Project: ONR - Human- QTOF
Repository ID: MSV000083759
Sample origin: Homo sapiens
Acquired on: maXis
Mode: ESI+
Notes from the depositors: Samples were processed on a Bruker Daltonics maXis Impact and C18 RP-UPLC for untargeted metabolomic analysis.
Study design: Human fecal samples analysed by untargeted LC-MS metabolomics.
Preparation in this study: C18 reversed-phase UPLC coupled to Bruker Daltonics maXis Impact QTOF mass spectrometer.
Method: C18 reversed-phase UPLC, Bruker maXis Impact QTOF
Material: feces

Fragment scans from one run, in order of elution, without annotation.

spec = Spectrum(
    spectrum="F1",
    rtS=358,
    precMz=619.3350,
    peak_mz=[125.096, 171.102, 189.113, 213.113, 227.128, 245.137, 289.944, 331.954, 351.961, 373.965, 393.971, 413.980, 415.233, 415.974, 455.988, 457.984, 475.995, 477.989, 540.006, 541.009, 558.016, 617.359],
    rel=[985, 1350, 781, 742, 2568, 522, 830, 1251, 581, 518, 1764, 1362, 618, 1433, 2307, 717, 2173, 3523, 10000, 836, 2981, 2013]
)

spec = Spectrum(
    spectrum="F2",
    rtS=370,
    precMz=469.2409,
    peak_mz=[81.071, 107.087, 109.067, 125.097, 133.100, 135.082, 137.097, 145.102, 147.118, 149.095, 153.091, 163.075, 165.089, 177.093, 211.092, 350.204, 351.216, 373.228, 466.250, 466.284, 467.262, 469.242],
    rel=[651, 670, 383, 535, 443, 565, 383, 432, 592, 720, 540, 475, 407, 505, 394, 388, 909, 489, 735, 1306, 8550, 10000]
)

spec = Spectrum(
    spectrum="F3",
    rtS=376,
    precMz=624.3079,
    peak_mz=[209.079, 435.199, 477.988, 540.006, 558.015, 622.029, 624.306],
    rel=[310, 429, 384, 1027, 374, 10000, 812]
)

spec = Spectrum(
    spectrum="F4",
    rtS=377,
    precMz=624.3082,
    peak_mz=[477.989, 540.006, 558.016, 622.028, 624.308],
    rel=[409, 1057, 306, 10000, 314]
)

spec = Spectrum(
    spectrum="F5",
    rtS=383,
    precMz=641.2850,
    peak_mz=[125.097, 171.102, 189.114, 213.113, 227.057, 227.128, 228.133, 245.071, 263.083, 283.085, 301.097, 397.153, 397.220, 415.161, 437.195, 453.180, 454.185, 471.190, 472.194, 638.351, 639.340, 641.284],
    rel=[740, 540, 483, 388, 1407, 8730, 1232, 1879, 1312, 573, 953, 997, 360, 889, 358, 10000, 2510, 4011, 853, 894, 2078, 9531]
)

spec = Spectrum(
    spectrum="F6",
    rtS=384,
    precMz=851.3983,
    peak_mz=[227.132, 245.142, 409.216, 435.231, 435.276, 437.192, 437.255, 438.197, 439.200, 483.262, 535.313, 537.276, 539.290, 835.431, 847.496, 848.477, 849.463],
    rel=[486, 543, 683, 403, 598, 10000, 589, 2744, 795, 409, 386, 321, 348, 341, 358, 707, 1888]
)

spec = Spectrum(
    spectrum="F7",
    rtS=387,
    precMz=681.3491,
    peak_mz=[125.096, 153.093, 161.098, 183.102, 227.128, 249.148, 267.122, 289.163, 305.135, 335.218, 337.235, 365.229, 367.172, 437.213, 455.227, 493.241, 494.246, 563.361, 565.374, 678.392, 679.372, 681.347],
    rel=[325, 367, 256, 269, 736, 421, 690, 266, 272, 623, 344, 738, 298, 864, 412, 974, 323, 379, 267, 1161, 3762, 10000]
)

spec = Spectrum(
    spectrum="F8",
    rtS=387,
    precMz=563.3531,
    peak_mz=[125.098, 143.105, 193.118, 227.127, 349.199, 361.233, 363.216, 405.227, 419.242, 421.258, 445.249, 447.273, 448.276, 503.298, 505.312, 506.316, 560.322, 561.338, 563.352],
    rel=[333, 288, 363, 466, 307, 287, 901, 379, 309, 899, 377, 1608, 457, 376, 1013, 509, 886, 9136, 10000]
)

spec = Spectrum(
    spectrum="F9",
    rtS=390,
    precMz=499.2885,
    peak_mz=[125.096, 135.081, 139.076, 209.117, 453.246, 454.251, 455.253, 467.266, 497.267, 497.305, 499.291],
    rel=[428, 368, 313, 300, 10000, 3191, 514, 433, 1030, 631, 1119]
)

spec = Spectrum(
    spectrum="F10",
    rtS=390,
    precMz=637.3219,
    peak_mz=[165.090, 207.139, 211.094, 227.127, 265.144, 333.203, 335.181, 393.221, 419.242, 423.205, 437.213, 449.215, 450.225, 451.227, 453.244, 519.292, 619.330, 634.324, 634.361, 635.352, 635.372, 637.320],
    rel=[435, 367, 502, 750, 386, 441, 418, 395, 625, 432, 757, 1151, 506, 439, 362, 378, 369, 956, 1562, 3523, 3870, 10000]
)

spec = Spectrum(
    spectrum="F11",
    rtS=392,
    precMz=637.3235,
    peak_mz=[125.095, 165.091, 171.102, 193.120, 213.115, 227.128, 249.148, 319.153, 335.184, 335.216, 357.278, 379.214, 393.221, 419.244, 423.199, 449.210, 449.244, 463.234, 479.259, 634.365, 635.369, 637.323],
    rel=[592, 605, 800, 825, 592, 1107, 853, 565, 685, 1092, 1536, 679, 769, 1582, 834, 636, 679, 875, 568, 3013, 7852, 10000]
)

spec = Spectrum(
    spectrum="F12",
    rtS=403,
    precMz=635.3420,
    peak_mz=[107.087, 125.095, 149.096, 152.069, 171.102, 183.103, 191.107, 227.131, 249.111, 333.208, 351.214, 391.209, 393.226, 409.215, 419.217, 419.247, 447.234, 448.244, 475.232, 632.360, 633.360, 635.344],
    rel=[601, 871, 552, 532, 1118, 486, 497, 1093, 1650, 526, 515, 581, 1029, 693, 506, 676, 1135, 494, 845, 1158, 7061, 10000]
)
